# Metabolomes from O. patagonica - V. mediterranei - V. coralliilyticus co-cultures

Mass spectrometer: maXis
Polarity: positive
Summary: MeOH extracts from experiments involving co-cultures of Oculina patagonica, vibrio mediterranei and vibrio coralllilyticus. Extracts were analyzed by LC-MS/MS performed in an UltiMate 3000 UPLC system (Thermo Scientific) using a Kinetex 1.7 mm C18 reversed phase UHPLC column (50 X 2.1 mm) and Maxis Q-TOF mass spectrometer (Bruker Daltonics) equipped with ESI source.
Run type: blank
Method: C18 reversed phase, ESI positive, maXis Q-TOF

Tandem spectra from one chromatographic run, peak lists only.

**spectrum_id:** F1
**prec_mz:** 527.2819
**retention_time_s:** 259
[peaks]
'111.0800': 6
'115.0798': 7
'121.0643': 6
'125.0588': 7
'134.0773': 8
'143.0687': 8
'143.0989': 12
'147.1207': 8
'149.0934': 5
'213.0113': 6
'215.1784': 5
'226.1560': 7
'239.0115': 8
'271.1489': 6
'289.1514': 7
'292.1435': 8
'309.1683': 5
'311.0539': 5
'314.9837': 6
'319.0906': 7
'327.0356': 7
'337.2099': 7
'395.1636': 7
'470.0020': 7
'479.0650': 7
'509.2602': 6
'525.2958': 9
'527.2773': 100
//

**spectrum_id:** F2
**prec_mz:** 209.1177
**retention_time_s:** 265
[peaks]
'95.0524': 22
'106.8607': 8
'107.0510': 76
'108.0473': 11
'113.0129': 11
'117.0697': 10
'135.0792': 100
'136.0831': 22
'163.1129': 10
'169.0478': 9
'174.0681': 8
'203.0670': 8
//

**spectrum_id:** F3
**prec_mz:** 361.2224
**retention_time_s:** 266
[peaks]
'97.0983': 7
'115.0761': 100
'116.0798': 20
'121.0266': 8
'144.0510': 7
'152.1159': 6
'159.0747': 6
'164.9947': 5
'183.1210': 7
'189.1037': 9
'191.1052': 13
'191.1266': 9
'195.1350': 11
'198.9746': 7
'199.0748': 9
'223.0968': 5
'229.0041': 8
'229.1157': 8
'236.1698': 7
'242.0818': 5
'249.0094': 6
'264.1056': 9
'279.1671': 6
'301.1385': 7
'315.1886': 5
'327.9771': 5
'342.2996': 6
'344.1989': 5
//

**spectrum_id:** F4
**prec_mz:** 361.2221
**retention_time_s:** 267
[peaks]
'97.0686': 11
'115.0753': 100
'116.0829': 12
'125.0975': 13
'137.0914': 9
'148.1192': 6
'159.0632': 7
'167.0895': 6
'175.1203': 11
'189.0127': 4
'189.0918': 13
'196.0115': 5
'198.0316': 11
'199.0298': 7
'210.9121': 7
'227.1168': 3
'227.1441': 7
'243.1743': 8
'277.0857': 6
'291.0396': 4
'291.1678': 7
'299.2013': 4
'331.1127': 6
'337.9586': 7
'339.1194': 7
//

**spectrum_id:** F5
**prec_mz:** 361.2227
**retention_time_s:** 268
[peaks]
'97.0671': 13
'105.0322': 16
'109.1047': 9
'115.0269': 16
'115.0752': 100
'116.0761': 8
'135.0731': 8
'135.1187': 10
'144.0567': 12
'159.1173': 13
'173.1292': 13
'190.0069': 9
'190.0965': 8
'193.0853': 10
'199.0985': 11
'201.0231': 13
'205.0481': 9
'224.0414': 7
'225.0225': 7
'228.9805': 8
'277.2109': 7
'295.0016': 6
'297.1440': 7
'299.0540': 13
'303.1581': 9
'311.9442': 11
'321.0349': 8
'329.1719': 11
//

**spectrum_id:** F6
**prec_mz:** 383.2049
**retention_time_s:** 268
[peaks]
'111.0808': 10
'128.0701': 13
'135.0057': 4
'175.1190': 7
'183.0833': 10
'189.0443': 15
'201.0097': 7
'212.1612': 13
'217.0401': 5
'222.1009': 13
'226.1424': 14
'228.1132': 5
'231.0846': 14
'238.0427': 10
'239.0480': 6
'247.0882': 5
'259.1122': 10
'284.1924': 7
'292.0627': 12
'316.1498': 4
'333.0722': 7
'334.0572': 9
'346.2192': 7
'369.0174': 13
'381.1549': 10
'381.2294': 5
'383.2050': 100
//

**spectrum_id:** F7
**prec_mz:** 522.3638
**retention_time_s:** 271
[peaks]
'97.0640': 16
'111.0802': 19
'115.0717': 29
'116.0790': 18
'117.0862': 22
'127.0725': 16
'135.1029': 16
'167.0920': 17
'175.0732': 18
'179.0989': 24
'181.0180': 25
'231.1217': 19
'232.1659': 31
'249.1681': 16
'271.1701': 19
'279.2318': 17
'299.0314': 15
'322.0427': 17
'323.1240': 17
'339.1925': 16
'345.2244': 100
'352.9955': 16
'366.0391': 17
'366.1374': 16
'369.2133': 21
'378.9787': 17
'459.2905': 35
'503.3121': 18
//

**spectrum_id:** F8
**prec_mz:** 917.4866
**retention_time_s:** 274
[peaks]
'97.0650': 5
'111.0811': 19
'115.0726': 5
'125.0827': 7
'143.0615': 5
'144.0747': 6
'173.0932': 5
'209.1201': 100
'235.1390': 8
'253.0412': 5
'253.1503': 12
'271.1569': 9
'333.1712': 10
'351.1803': 10
'385.2256': 5
'399.2498': 5
'443.2392': 5
'461.2537': 5
'470.2473': 4
'479.2689': 11
'483.3049': 5
'501.2628': 6
'561.7773': 5
'594.3182': 5
'611.3309': 7
'753.4003': 5
'772.3940': 5
'917.4910': 5
//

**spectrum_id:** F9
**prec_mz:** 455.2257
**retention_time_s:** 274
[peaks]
'101.0585': 10
'121.0598': 9
'173.0784': 9
'195.1214': 8
'211.0948': 14
'227.1211': 4
'227.1318': 7
'240.0273': 7
'245.0876': 8
'245.1299': 9
'249.0625': 5
'253.1385': 8
'255.0169': 5
'257.0459': 6
'263.1056': 6
'290.0696': 5
'296.0173': 6
'301.0073': 5
'310.0564': 8
'317.0018': 7
'329.1341': 5
'339.0555': 5
'345.0247': 5
'378.0430': 11
'389.0371': 5
'407.1590': 5
'414.9844': 6
'455.2248': 100
//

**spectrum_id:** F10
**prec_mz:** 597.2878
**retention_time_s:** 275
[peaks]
'97.0671': 2
'111.0806': 3
'113.0858': 3
'133.0853': 2
'139.0003': 2
'139.1064': 2
'143.0732': 4
'146.0576': 2
'175.0371': 2
'185.1183': 2
'192.0889': 2
'227.1644': 2
'229.1574': 2
'231.1570': 2
'261.0589': 2
'292.0289': 2
'379.2105': 2
'383.2311': 2
'453.2134': 2
'481.4251': 2
'490.0953': 2
'496.0119': 2
'507.2910': 6
'551.2835': 19
'556.0238': 2
'557.3226': 2
'595.0311': 2
'597.2877': 100
//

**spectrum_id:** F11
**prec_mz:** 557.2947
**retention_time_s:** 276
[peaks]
'111.0786': 19
'125.0514': 23
'161.0064': 16
'183.0724': 27
'184.0725': 15
'205.0152': 21
'205.0550': 16
'217.0088': 19
'219.1016': 26
'220.9723': 16
'227.1250': 14
'231.1667': 24
'250.1152': 21
'281.1008': 18
'287.2036': 14
'335.0009': 13
'362.9902': 17
'368.1390': 15
'404.8764': 15
'409.1897': 24
'426.0936': 13
'428.1971': 15
'441.2549': 15
'445.0424': 14
'487.1782': 16
'509.2762': 19
'539.0714': 14
'555.2804': 100
//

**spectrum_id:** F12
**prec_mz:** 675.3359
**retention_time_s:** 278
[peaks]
'95.0814': 6
'100.0825': 5
'111.0808': 14
'115.0732': 5
'125.0569': 10
'135.0787': 26
'136.0834': 8
'143.0757': 9
'161.0933': 8
'173.0944': 12
'191.0046': 5
'191.1060': 8
'199.1090': 9
'209.1188': 100
'210.1203': 14
'214.0930': 6
'219.1062': 6
'237.1110': 6
'311.6597': 5
'325.1356': 4
'339.1788': 4
'345.2400': 7
'386.2798': 4
'443.2463': 9
'445.2021': 5
'483.3172': 4
'493.2431': 4
'625.0414': 5
//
